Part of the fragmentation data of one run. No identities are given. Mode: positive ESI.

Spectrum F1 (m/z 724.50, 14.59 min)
peak, m/z, 相対強度
1, 409.158, 100
2, 410.163, 21
3, 416.210, 16
4, 425.136, 48
5, 426.139, 20
6, 701.313, 12
7, 702.074, 11
8, 702.341, 11
9, 703.325, 17
10, 704.357, 28
11, 705.331, 11
12, 708.384, 15
13, 715.204, 10
14, 716.170, 12
15, 717.207, 28
16, 717.337, 10
17, 718.219, 12
18, 721.335, 13

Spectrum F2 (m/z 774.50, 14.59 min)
peak, m/z, 相対強度
1, 105.068, 2
2, 120.079, 5
3, 136.075, 4
4, 267.122, 3
5, 387.180, 24
6, 388.181, 6
7, 404.206, 18
8, 405.204, 4
9, 409.161, 100
10, 410.165, 30
11, 411.164, 4
12, 416.209, 5
13, 425.136, 8
14, 556.273, 3
15, 755.474, 3
16, 758.221, 4
17, 759.240, 4
18, 762.040, 3

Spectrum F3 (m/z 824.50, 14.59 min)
peak, m/z, 相対強度
1, 425.134, 100
2, 426.139, 35
3, 427.137, 17
4, 428.137, 4
5, 811.309, 3

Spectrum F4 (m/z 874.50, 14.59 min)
peak, m/z, 相対強度
1, 86.097, 25
2, 120.080, 84
3, 129.101, 23
4, 136.074, 63
5, 147.077, 23
6, 248.126, 25
7, 398.199, 31
8, 416.213, 100
9, 416.312, 41
10, 417.209, 26
11, 425.135, 52
12, 669.360, 23
13, 684.335, 23
14, 702.350, 40
15, 864.764, 23
16, 867.614, 23
17, 869.557, 26
18, 870.431, 27

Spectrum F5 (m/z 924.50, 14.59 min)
peak, m/z, 相対強度
1, 120.081, 53
2, 136.075, 43
3, 147.077, 23
4, 248.123, 38
5, 270.143, 21
6, 288.151, 28
7, 398.197, 35
8, 416.214, 100
9, 416.312, 28
10, 417.215, 23
11, 556.270, 17
12, 684.330, 24
13, 702.346, 46
14, 703.336, 21
15, 815.427, 23
16, 909.452, 18
17, 919.880, 17
18, 922.022, 31

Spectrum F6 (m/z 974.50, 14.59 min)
peak, m/z, 相対強度
1, 120.079, 40
2, 136.073, 35
3, 147.075, 22
4, 248.123, 32
5, 270.141, 17
6, 288.150, 22
7, 398.197, 23
8, 416.214, 100
9, 416.314, 17
10, 417.215, 26
11, 556.269, 21
12, 684.330, 23
13, 702.338, 59
14, 703.342, 23
15, 815.419, 22
16, 816.415, 15
17, 970.972, 18
18, 972.732, 17

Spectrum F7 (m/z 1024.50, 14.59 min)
peak, m/z, 相対強度
1, 120.079, 28
2, 136.074, 24
3, 147.075, 18
4, 248.123, 26
5, 270.139, 15
6, 288.152, 27
7, 398.200, 29
8, 416.213, 100
9, 416.321, 11
10, 417.216, 26
11, 556.270, 15
12, 684.328, 15
13, 702.338, 45
14, 703.340, 17
15, 815.421, 11
16, 1007.253, 12
17, 1007.484, 12
18, 1009.499, 14

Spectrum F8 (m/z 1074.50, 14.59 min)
peak, m/z, 相対強度
1, 120.079, 18
2, 136.074, 15
3, 147.075, 17
4, 248.124, 28
5, 270.145, 12
6, 288.152, 26
7, 398.202, 16
8, 416.212, 100
9, 416.312, 12
10, 417.215, 30
11, 556.273, 18
12, 684.325, 19
13, 702.341, 48
14, 703.343, 22
15, 740.314, 12
16, 815.430, 17
17, 1062.557, 14
18, 1069.885, 12

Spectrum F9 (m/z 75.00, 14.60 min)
peak, m/z, 相対強度
1, 53.001, 13
2, 54.001, 3
3, 56.048, 5
4, 58.064, 6
5, 59.048, 100
6, 60.048, 10
7, 60.079, 9
8, 61.026, 7
9, 61.038, 15
10, 63.994, 2
11, 69.042, 10
12, 70.064, 5
13, 71.050, 2
14, 72.042, 3
15, 72.077, 7

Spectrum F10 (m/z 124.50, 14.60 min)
peak, m/z, 相対強度
1, 51.023, 16
2, 58.064, 54
3, 59.048, 54
4, 65.038, 40
5, 72.079, 19
6, 73.064, 26
7, 77.037, 25
8, 79.054, 18
9, 92.055, 15
10, 109.013, 16
11, 109.074, 13
12, 115.055, 14
13, 117.054, 19
14, 118.085, 100
15, 121.031, 15
16, 121.079, 15
17, 122.057, 16
18, 122.092, 17

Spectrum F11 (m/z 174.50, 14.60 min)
peak, m/z, 相対強度
1, 73.064, 22
2, 77.037, 22
3, 84.958, 20
4, 115.056, 19
5, 117.060, 21
6, 135.044, 32
7, 135.106, 23
8, 149.023, 31
9, 152.059, 18
10, 153.074, 20
11, 156.087, 25
12, 158.154, 100
13, 159.068, 21
14, 163.040, 44
15, 163.129, 24
16, 169.117, 19
17, 170.099, 36
18, 172.164, 31

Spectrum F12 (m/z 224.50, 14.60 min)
peak, m/z, 相対強度
1, 67.053, 21
2, 93.068, 27
3, 95.084, 24
4, 128.061, 19
5, 129.062, 22
6, 140.998, 24
7, 145.102, 25
8, 149.022, 88
9, 158.024, 24
10, 159.066, 30
11, 165.054, 32
12, 177.129, 36
13, 179.094, 26
14, 195.127, 19
15, 205.156, 100
16, 207.167, 19
17, 219.175, 21
18, 220.179, 26

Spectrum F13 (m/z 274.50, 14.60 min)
peak, m/z, 相対強度
1, 57.068, 3
2, 93.067, 2
3, 121.027, 4
4, 131.087, 2
5, 133.102, 3
6, 147.115, 2
7, 149.022, 100
8, 150.024, 11
9, 201.047, 3
10, 205.084, 7
11, 209.149, 3
12, 226.177, 2
13, 243.219, 3
14, 254.245, 2
15, 256.298, 7
16, 261.223, 2
17, 270.273, 3
18, 271.237, 3

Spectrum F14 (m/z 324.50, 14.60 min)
peak, m/z, 相対強度
1, 81.069, 5
2, 95.084, 6
3, 109.102, 6
4, 113.061, 18
5, 133.100, 7
6, 135.116, 6
7, 261.227, 7
8, 277.218, 7
9, 279.233, 100
10, 280.236, 22
11, 281.238, 5
12, 293.208, 5
13, 297.245, 13
14, 298.252, 5
15, 301.143, 5
16, 314.343, 27
17, 315.347, 5
18, 318.276, 5

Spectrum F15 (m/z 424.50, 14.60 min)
peak, m/z, 相対強度
1, 105.069, 100
2, 106.073, 8
3, 121.064, 65
4, 122.066, 9
5, 129.053, 11
6, 147.064, 16
7, 267.123, 28
8, 268.126, 7
9, 323.275, 9
10, 341.286, 7
11, 387.179, 52
12, 388.185, 31
13, 404.205, 9
14, 409.161, 56
15, 410.167, 18
16, 414.298, 12
17, 416.316, 34
18, 417.319, 12

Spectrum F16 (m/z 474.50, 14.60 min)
peak, m/z, 相対強度
1, 271.241, 40
2, 341.016, 56
3, 342.018, 19
4, 414.301, 100
5, 415.302, 39
6, 416.307, 54
7, 425.140, 18
8, 429.091, 42
9, 430.089, 19
10, 432.316, 20
11, 445.119, 30
12, 446.123, 17
13, 450.319, 30
14, 454.270, 67
15, 455.276, 20
16, 456.288, 22
17, 464.272, 17
18, 472.301, 50

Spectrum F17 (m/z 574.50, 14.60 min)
peak, m/z, 相対強度
1, 174.886, 46
2, 180.101, 88
3, 181.107, 18
4, 303.168, 100
5, 305.186, 23
6, 446.170, 23
7, 454.269, 27
8, 470.263, 25
9, 528.184, 26
10, 541.401, 24
11, 546.189, 19
12, 558.420, 43
13, 559.209, 46
14, 559.384, 22
15, 560.434, 23
16, 563.362, 18
17, 569.189, 18
18, 569.290, 31

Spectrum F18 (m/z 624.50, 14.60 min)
peak, m/z, 相対強度
1, 281.053, 28
2, 299.138, 43
3, 355.071, 89
4, 356.073, 28
5, 571.244, 25
6, 602.148, 100
7, 603.153, 43
8, 606.285, 39
9, 607.295, 31
10, 610.187, 90
11, 611.189, 46
12, 611.247, 54
13, 612.178, 80
14, 613.177, 34
15, 613.396, 28
16, 617.260, 100
17, 617.338, 42
18, 618.266, 33

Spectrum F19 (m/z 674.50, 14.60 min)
peak, m/z, 相対強度
1, 285.188, 33
2, 302.215, 100
3, 429.091, 31
4, 630.144, 20
5, 651.363, 95
6, 652.360, 38
7, 653.247, 21
8, 655.227, 27
9, 655.334, 20
10, 657.209, 31
11, 657.288, 70
12, 658.278, 20
13, 658.359, 20
14, 659.315, 38
15, 661.235, 25
16, 663.336, 24
17, 671.266, 29
18, 672.274, 21

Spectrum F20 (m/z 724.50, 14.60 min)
peak, m/z, 相対強度
1, 409.161, 100
2, 410.157, 26
3, 425.130, 84
4, 426.144, 18
5, 701.173, 13
6, 701.261, 13
7, 701.381, 14
8, 702.077, 20
9, 702.338, 13
10, 703.089, 15
11, 703.340, 21
12, 704.096, 14
13, 710.419, 13
14, 716.222, 13
15, 717.201, 16
16, 717.236, 17
17, 718.209, 17
18, 720.282, 13

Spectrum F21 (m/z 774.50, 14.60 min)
peak, m/z, 相対強度
1, 120.079, 9
2, 136.075, 4
3, 267.123, 3
4, 387.177, 33
5, 388.183, 8
6, 404.207, 14
7, 405.212, 5
8, 409.160, 100
9, 410.163, 37
10, 411.164, 7
11, 416.214, 4
12, 425.133, 10
13, 758.195, 4
14, 759.225, 5
15, 760.205, 4
16, 763.385, 3
17, 764.028, 3
18, 764.974, 5

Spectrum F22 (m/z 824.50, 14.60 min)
peak, m/z, 相対強度
1, 416.214, 3
2, 425.135, 100
3, 426.141, 63
4, 427.138, 30
5, 428.132, 3
6, 811.308, 2

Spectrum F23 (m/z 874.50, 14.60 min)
peak, m/z, 相対強度
1, 86.096, 30
2, 120.080, 81
3, 136.074, 59
4, 147.076, 33
5, 248.122, 43
6, 398.200, 41
7, 416.213, 100
8, 416.316, 51
9, 425.139, 67
10, 684.334, 42
11, 702.340, 72
12, 855.555, 31
13, 859.180, 39
14, 859.465, 31
15, 861.800, 31
16, 865.447, 30
17, 866.499, 39
18, 867.650, 36

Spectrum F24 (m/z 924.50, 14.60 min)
peak, m/z, 相対強度
1, 86.096, 20
2, 120.079, 55
3, 136.074, 43
4, 147.075, 24
5, 248.121, 31
6, 270.145, 24
7, 288.153, 22
8, 398.196, 23
9, 416.213, 100
10, 416.314, 40
11, 417.216, 24
12, 556.268, 22
13, 684.335, 18
14, 702.344, 54
15, 703.342, 35
16, 815.426, 25
17, 909.921, 24
18, 921.452, 20

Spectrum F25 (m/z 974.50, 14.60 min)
peak, m/z, 相対強度
1, 120.078, 43
2, 136.074, 29
3, 147.075, 20
4, 248.122, 31
5, 270.140, 15
6, 288.153, 23
7, 398.197, 24
8, 416.212, 100
9, 417.211, 16
10, 645.321, 15
11, 684.331, 16
12, 702.342, 63
13, 703.338, 22
14, 815.430, 19
15, 968.551, 17
16, 968.645, 16
17, 968.996, 17
18, 970.549, 24

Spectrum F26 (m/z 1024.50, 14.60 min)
peak, m/z, 相対強度
1, 120.079, 25
2, 136.074, 22
3, 147.076, 21
4, 248.124, 32
5, 270.144, 14
6, 288.158, 24
7, 398.202, 20
8, 416.215, 100
9, 417.216, 31
10, 544.276, 13
11, 556.276, 16
12, 645.322, 15
13, 684.326, 13
14, 702.347, 50
15, 703.342, 24
16, 815.436, 20
17, 816.422, 15
18, 1022.914, 16

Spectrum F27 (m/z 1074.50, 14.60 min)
peak, m/z, 相対強度
1, 120.079, 18
2, 136.074, 16
3, 147.074, 18
4, 248.123, 30
5, 270.141, 14
6, 288.154, 34
7, 398.201, 16
8, 416.213, 100
9, 417.214, 23
10, 556.276, 21
11, 645.312, 18
12, 702.342, 42
13, 703.347, 23
14, 815.427, 24
15, 944.482, 13
16, 1052.797, 14
17, 1059.375, 13
18, 1063.103, 16

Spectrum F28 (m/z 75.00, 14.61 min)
peak, m/z, 相対強度
1, 50.012, 6
2, 51.022, 10
3, 53.000, 12
4, 53.039, 12
5, 56.048, 11
6, 59.048, 100
7, 60.049, 3
8, 60.076, 3
9, 61.025, 9
10, 61.040, 2
11, 65.037, 5
12, 69.043, 13
13, 70.065, 9
14, 72.079, 12
15, 73.066, 2

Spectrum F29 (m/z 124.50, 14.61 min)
peak, m/z, 相対強度
1, 58.065, 55
2, 59.049, 50
3, 59.072, 11
4, 65.039, 41
5, 73.065, 22
6, 77.038, 15
7, 80.051, 14
8, 91.055, 14
9, 93.060, 13
10, 105.068, 19
11, 107.071, 14
12, 109.013, 12
13, 114.092, 16
14, 117.076, 19
15, 118.087, 100
16, 119.089, 15
17, 121.029, 21
18, 122.097, 14

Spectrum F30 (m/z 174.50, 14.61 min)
peak, m/z, 相対強度
1, 84.958, 16
2, 93.064, 23
3, 116.060, 15
4, 117.071, 22
5, 121.030, 17
6, 121.095, 20
7, 133.062, 51
8, 135.044, 27
9, 141.074, 26
10, 141.955, 16
11, 149.022, 66
12, 150.025, 16
13, 151.098, 17
14, 158.152, 100
15, 160.111, 15
16, 163.036, 16
17, 170.093, 29
18, 172.167, 24

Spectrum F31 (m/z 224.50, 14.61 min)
peak, m/z, 相対強度
1, 55.054, 22
2, 81.070, 28
3, 95.085, 30
4, 131.088, 34
5, 133.103, 27
6, 141.000, 26
7, 145.105, 22
8, 149.022, 95
9, 158.025, 23
10, 159.063, 32
11, 165.052, 23
12, 177.054, 35
13, 193.157, 26
14, 203.139, 31
15, 205.157, 100
16, 214.084, 31
17, 217.104, 27
18, 220.179, 40

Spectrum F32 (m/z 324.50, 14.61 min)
peak, m/z, 相対強度
1, 81.069, 7
2, 95.086, 5
3, 112.898, 6
4, 113.060, 15
5, 133.099, 8
6, 135.118, 7
7, 171.106, 6
8, 199.168, 6
9, 261.225, 8
10, 279.235, 100
11, 280.237, 23
12, 285.195, 5
13, 293.219, 8
14, 297.245, 22
15, 314.269, 7
16, 314.344, 28
17, 315.350, 5
18, 318.306, 5

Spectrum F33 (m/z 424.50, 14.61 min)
peak, m/z, 相対強度
1, 105.067, 100
2, 106.071, 7
3, 121.063, 53
4, 122.066, 6
5, 129.053, 8
6, 147.064, 12
7, 267.121, 21
8, 323.275, 9
9, 341.284, 6
10, 387.179, 45
11, 388.183, 23
12, 389.185, 7
13, 404.208, 7
14, 409.161, 42
15, 410.166, 11
16, 414.300, 9
17, 416.314, 29
18, 417.320, 10

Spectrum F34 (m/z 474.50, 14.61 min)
peak, m/z, 相対強度
1, 271.243, 50
2, 341.021, 56
3, 342.018, 21
4, 369.130, 20
5, 414.300, 93
6, 415.303, 46
7, 416.312, 68
8, 417.321, 25
9, 429.090, 28
10, 430.089, 25
11, 445.119, 52
12, 446.120, 21
13, 451.324, 21
14, 454.272, 100
15, 455.277, 40
16, 465.288, 31
17, 471.204, 19
18, 472.304, 54

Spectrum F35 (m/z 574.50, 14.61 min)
peak, m/z, 相対強度
1, 174.886, 46
2, 180.103, 85
3, 303.170, 100
4, 304.173, 24
5, 305.187, 28
6, 446.175, 24
7, 454.268, 46
8, 470.262, 23
9, 541.406, 27
10, 546.190, 17
11, 553.333, 20
12, 557.288, 18
13, 558.420, 41
14, 559.215, 39
15, 559.414, 29
16, 564.382, 18
17, 572.287, 21
18, 572.398, 24

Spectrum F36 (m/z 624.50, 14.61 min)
peak, m/z, 相対強度
1, 299.135, 21
2, 355.071, 61
3, 602.150, 50
4, 603.171, 19
5, 606.293, 32
6, 607.358, 20
7, 610.187, 100
8, 611.192, 60
9, 611.253, 27
10, 612.181, 46
11, 613.184, 36
12, 613.283, 20
13, 614.185, 23
14, 617.265, 72
15, 617.323, 27
16, 618.257, 34
17, 619.258, 22
18, 619.347, 20

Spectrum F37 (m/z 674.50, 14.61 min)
peak, m/z, 相対強度
1, 285.189, 27
2, 302.214, 76
3, 409.165, 30
4, 425.133, 41
5, 429.087, 27
6, 529.203, 20
7, 628.144, 29
8, 637.410, 22
9, 651.354, 44
10, 655.258, 33
11, 657.289, 100
12, 658.288, 19
13, 659.300, 24
14, 663.325, 21
15, 664.287, 21
16, 665.418, 22
17, 668.265, 18
18, 669.196, 25

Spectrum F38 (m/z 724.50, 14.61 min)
peak, m/z, 相対強度
1, 409.160, 100
2, 410.167, 24
3, 425.137, 68
4, 426.146, 16
5, 684.158, 16
6, 701.239, 14
7, 702.334, 16
8, 703.333, 24
9, 708.428, 16
10, 709.319, 16
11, 711.414, 15
12, 715.357, 20
13, 716.184, 21
14, 717.209, 24
15, 717.371, 15
16, 718.222, 22
17, 720.410, 15
18, 721.346, 14

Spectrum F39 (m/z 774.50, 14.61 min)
peak, m/z, 相対強度
1, 120.081, 6
2, 136.077, 4
3, 267.124, 4
4, 301.160, 3
5, 387.182, 30
6, 388.184, 8
7, 398.211, 3
8, 404.212, 19
9, 405.208, 6
10, 409.165, 100
11, 410.167, 28
12, 411.172, 6
13, 416.218, 5
14, 425.141, 9
15, 758.219, 3
16, 759.222, 3
17, 760.217, 5
18, 764.029, 3

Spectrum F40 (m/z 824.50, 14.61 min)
peak, m/z, 相対強度
1, 120.080, 2
2, 416.216, 2
3, 425.138, 100
4, 426.143, 32
5, 427.139, 13
6, 428.139, 3
7, 811.308, 4

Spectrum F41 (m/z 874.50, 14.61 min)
peak, m/z, 相対強度
1, 86.097, 26
2, 120.081, 85
3, 130.050, 21
4, 136.074, 49
5, 147.075, 21
6, 248.125, 30
7, 398.204, 37
8, 409.163, 24
9, 416.211, 100
10, 416.320, 48
11, 425.142, 45
12, 556.286, 21
13, 702.345, 65
14, 703.365, 22
15, 854.381, 29
16, 856.449, 24
17, 859.851, 20
18, 867.634, 20

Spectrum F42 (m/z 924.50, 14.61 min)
peak, m/z, 相対強度
1, 86.096, 22
2, 120.079, 51
3, 136.074, 45
4, 147.074, 24
5, 248.123, 41
6, 288.156, 23
7, 398.199, 27
8, 416.214, 100
9, 416.320, 31
10, 417.206, 21
11, 544.271, 20
12, 684.319, 20
13, 702.349, 62
14, 903.487, 21
15, 909.420, 22
16, 917.623, 23
17, 921.389, 33
18, 921.969, 32

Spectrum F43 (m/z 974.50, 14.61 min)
peak, m/z, 相対強度
1, 86.096, 23
2, 120.080, 49
3, 136.074, 36
4, 147.075, 29
5, 248.124, 38
6, 270.143, 19
7, 288.153, 33
8, 398.203, 27
9, 416.213, 100
10, 417.217, 28
11, 574.286, 20
12, 684.328, 21
13, 702.330, 50
14, 703.342, 19
15, 815.422, 30
16, 944.484, 21
17, 970.825, 20
18, 971.502, 18

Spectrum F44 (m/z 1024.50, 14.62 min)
peak, m/z, 相対強度
1, 120.079, 26
2, 136.075, 22
3, 147.075, 19
4, 248.124, 34
5, 270.145, 13
6, 288.154, 31
7, 398.198, 23
8, 416.213, 100
9, 417.215, 22
10, 556.271, 19
11, 645.317, 21
12, 684.324, 23
13, 702.343, 48
14, 703.343, 25
15, 945.475, 13
16, 1020.729, 14
17, 1022.837, 12
18, 1022.975, 14

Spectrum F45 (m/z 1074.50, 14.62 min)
peak, m/z, 相対強度
1, 120.080, 19
2, 136.073, 16
3, 147.077, 16
4, 248.126, 31
5, 270.143, 17
6, 288.156, 32
7, 398.202, 17
8, 416.214, 100
9, 417.218, 24
10, 645.320, 19
11, 684.333, 18
12, 702.348, 54
13, 703.341, 22
14, 815.422, 13
15, 944.471, 15
16, 1060.851, 13
17, 1061.052, 13
18, 1065.637, 14

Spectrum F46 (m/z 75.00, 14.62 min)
peak, m/z, 相対強度
1, 51.027, 5
2, 53.001, 16
3, 53.041, 6
4, 58.034, 10
5, 58.870, 2
6, 59.049, 100
7, 60.056, 5
8, 60.079, 11
9, 61.026, 14
10, 65.040, 3
11, 66.039, 3
12, 69.044, 7
13, 70.061, 11
14, 72.081, 7

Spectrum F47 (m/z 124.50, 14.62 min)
peak, m/z, 相対強度
1, 57.069, 13
2, 58.065, 52
3, 59.049, 46
4, 59.073, 21
5, 65.039, 35
6, 72.083, 12
7, 73.065, 28
8, 77.039, 20
9, 79.058, 14
10, 81.072, 18
11, 91.054, 25
12, 103.055, 19
13, 109.005, 13
14, 116.069, 13
15, 117.071, 13
16, 118.088, 100
17, 121.030, 25
18, 122.097, 12

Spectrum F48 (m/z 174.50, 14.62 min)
peak, m/z, 相対強度
1, 73.062, 25
2, 91.049, 31
3, 102.090, 25
4, 105.067, 28
5, 117.067, 30
6, 120.080, 39
7, 133.063, 26
8, 133.097, 40
9, 135.040, 47
10, 149.020, 87
11, 150.024, 29
12, 152.141, 29
13, 158.154, 100
14, 162.112, 51
15, 163.040, 38
16, 163.124, 49
17, 165.063, 33
18, 171.146, 29

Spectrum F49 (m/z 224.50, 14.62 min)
peak, m/z, 相対強度
1, 55.054, 22
2, 69.069, 19
3, 81.070, 21
4, 91.055, 27
5, 93.071, 21
6, 95.087, 27
7, 119.084, 17
8, 128.060, 17
9, 129.066, 30
10, 133.100, 19
11, 149.023, 100
12, 159.064, 25
13, 165.054, 18
14, 177.126, 22
15, 205.156, 90
16, 206.161, 19
17, 219.175, 17
18, 220.180, 20

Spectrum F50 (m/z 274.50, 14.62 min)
peak, m/z, 相対強度
1, 57.069, 3
2, 67.053, 4
3, 81.070, 2
4, 121.030, 3
5, 121.066, 4
6, 133.101, 4
7, 147.116, 3
8, 149.024, 100
9, 150.027, 11
10, 189.164, 3
11, 201.051, 5
12, 205.085, 5
13, 254.251, 4
14, 256.303, 7
15, 257.304, 3
16, 261.221, 3
17, 271.243, 6
18, 272.253, 3

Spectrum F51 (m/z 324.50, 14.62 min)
peak, m/z, 相対強度
1, 95.086, 6
2, 113.060, 14
3, 133.099, 7
4, 243.212, 6
5, 261.223, 9
6, 275.198, 5
7, 277.219, 7
8, 279.235, 100
9, 280.236, 22
10, 291.204, 5
11, 295.227, 5
12, 297.245, 13
13, 307.184, 4
14, 309.207, 5
15, 314.277, 5
16, 314.342, 30
17, 315.345, 6
18, 318.288, 6

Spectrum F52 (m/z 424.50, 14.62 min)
peak, m/z, 相対強度
1, 105.068, 100
2, 106.072, 8
3, 121.063, 72
4, 122.066, 15
5, 129.053, 14
6, 147.064, 19
7, 267.122, 34
8, 268.122, 8
9, 323.272, 18
10, 341.284, 12
11, 387.179, 76
12, 388.183, 37
13, 404.205, 9
14, 409.162, 69
15, 410.166, 22
16, 414.302, 15
17, 416.315, 59
18, 417.320, 22

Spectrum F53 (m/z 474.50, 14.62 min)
peak, m/z, 相対強度
1, 271.243, 35
2, 339.261, 14
3, 341.017, 42
4, 414.298, 58
5, 415.307, 35
6, 416.314, 60
7, 417.321, 15
8, 429.088, 29
9, 430.087, 14
10, 445.120, 41
11, 446.128, 21
12, 447.122, 16
13, 454.273, 100
14, 455.273, 34
15, 456.270, 15
16, 466.294, 20
17, 469.160, 15
18, 472.308, 43

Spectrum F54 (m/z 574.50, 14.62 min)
peak, m/z, 相対強度
1, 158.913, 18
2, 174.886, 38
3, 180.102, 90
4, 303.170, 100
5, 304.173, 17
6, 305.186, 23
7, 446.171, 17
8, 454.270, 47
9, 455.264, 18
10, 470.262, 17
11, 528.173, 18
12, 541.389, 14
13, 546.193, 16
14, 552.233, 16
15, 558.420, 37
16, 559.205, 16
17, 568.345, 13
18, 569.275, 14

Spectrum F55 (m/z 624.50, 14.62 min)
peak, m/z, 相対強度
1, 221.083, 25
2, 299.136, 26
3, 329.126, 28
4, 341.125, 22
5, 355.069, 58
6, 356.070, 20
7, 571.251, 23
8, 602.159, 43
9, 606.300, 23
10, 610.187, 100
11, 611.185, 47
12, 611.242, 50
13, 612.175, 88
14, 613.201, 33
15, 617.276, 73
16, 617.336, 28
17, 618.259, 20
18, 618.331, 23

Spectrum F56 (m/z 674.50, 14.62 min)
peak, m/z, 相対強度
1, 302.214, 41
2, 355.073, 28
3, 409.158, 23
4, 425.141, 21
5, 429.091, 26
6, 651.347, 86
7, 652.352, 39
8, 653.339, 36
9, 655.235, 39
10, 655.297, 34
11, 656.295, 28
12, 657.278, 100
13, 658.294, 42
14, 659.300, 47
15, 669.302, 23
16, 669.358, 21
17, 671.231, 37
18, 672.270, 34

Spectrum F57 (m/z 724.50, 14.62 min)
peak, m/z, 相対強度
1, 409.161, 100
2, 410.166, 17
3, 416.211, 28
4, 425.135, 53
5, 701.185, 31
6, 701.304, 18
7, 702.084, 23
8, 702.348, 69
9, 703.348, 28
10, 704.089, 28
11, 704.331, 18
12, 706.377, 18
13, 708.425, 23
14, 715.327, 19
15, 715.467, 29
16, 716.184, 35
17, 716.365, 17
18, 717.215, 50

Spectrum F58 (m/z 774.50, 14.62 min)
peak, m/z, 相対強度
1, 120.081, 9
2, 136.076, 5
3, 387.180, 30
4, 388.191, 7
5, 404.210, 16
6, 409.165, 100
7, 410.169, 28
8, 416.215, 7
9, 425.141, 14
10, 702.069, 4
11, 702.341, 4
12, 758.236, 7
13, 759.451, 4
14, 761.232, 5
15, 762.382, 5
16, 763.239, 7
17, 763.430, 5
18, 765.392, 4

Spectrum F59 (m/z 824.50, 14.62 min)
peak, m/z, 相対強度
1, 120.081, 5
2, 136.076, 2
3, 416.214, 4
4, 425.137, 100
5, 426.141, 36
6, 427.139, 13
7, 428.139, 2
8, 811.307, 3
9, 815.431, 2

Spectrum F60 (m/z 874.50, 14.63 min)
peak, m/z, 相対強度
1, 86.095, 27
2, 120.078, 73
3, 136.074, 54
4, 147.074, 32
5, 248.123, 33
6, 270.143, 26
7, 398.196, 29
8, 409.161, 23
9, 416.212, 100
10, 416.314, 29
11, 702.334, 51
12, 703.336, 20
13, 851.932, 25
14, 853.431, 27
15, 856.690, 25
16, 856.921, 22
17, 867.627, 30
18, 868.644, 22

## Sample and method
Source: Homo sapiens
Acquired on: TripleTOF 5600+
Method: SWATH positive mode
Clinical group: NASH with hepatocellular carcinoma
Material: serum
Data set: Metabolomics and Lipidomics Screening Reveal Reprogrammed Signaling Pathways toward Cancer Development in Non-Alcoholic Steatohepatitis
